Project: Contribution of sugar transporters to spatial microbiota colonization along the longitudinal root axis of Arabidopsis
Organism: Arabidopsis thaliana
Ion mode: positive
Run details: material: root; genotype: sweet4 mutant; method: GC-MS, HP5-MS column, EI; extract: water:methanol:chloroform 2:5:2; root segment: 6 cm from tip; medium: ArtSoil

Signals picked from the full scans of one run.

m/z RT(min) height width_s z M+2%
460.9 21.47 2.2e3 2 1 -
361.1 21.61 4.3e3 3 - -
297.1 21.61 3.3e3 2 1 -
137.0 21.61 4.6e3 2 - -
239.0 21.61 4.3e3 2 1 -
189.0 21.61 4.1e3 3 - -
357.1 21.61 5.4e3 1 1 21
105.0 21.61 3.8e3 3 - -
159.0 21.61 3.0e3 2 1 -
257.0 21.61 2.3e3 3 - -
220.0 21.61 2.2e3 3 - -
155.0 21.61 2.0e3 3 - -
218.1 21.62 1.1e4 3 - -
103.0 21.62 8.7e3 3 - -
203.0 21.62 2.6e3 3 - -
157.0 21.62 2.4e3 3 - -
219.1 21.62 5.1e3 3 - -
243.1 21.62 3.0e3 3 - -
143.0 21.62 2.8e3 3 - -
319.1 21.62 5.6e3 2 - -
115.9 21.62 1.9e3 3 - -
129.0 21.63 1.4e4 2 - -
433.2 21.63 7.0e3 2 1 26
289.1 21.63 6.5e3 2 1 -
230.1 21.63 5.0e3 2 - -
343.1 21.63 3.9e3 2 - -
293.1 21.63 3.8e3 2 1 -
233.1 21.63 3.5e3 3 - -
130.0 21.63 2.8e3 3 - -
306.1 21.63 2.8e3 2 - -
320.1 21.63 2.1e3 2 - -
291.1 21.63 2.1e3 2 - -
318.1 21.63 8.2e3 2 - -
305.1 21.63 6.2e3 2 - -
169.0 21.63 3.6e3 3 - -
231.1 21.63 3.3e3 3 - -
271.1 21.63 2.3e3 4 - -
199.0 21.63 2.2e3 2 1 -
171.0 21.63 1.8e3 2 - -
221.0 21.83 5.4e3 2 - -
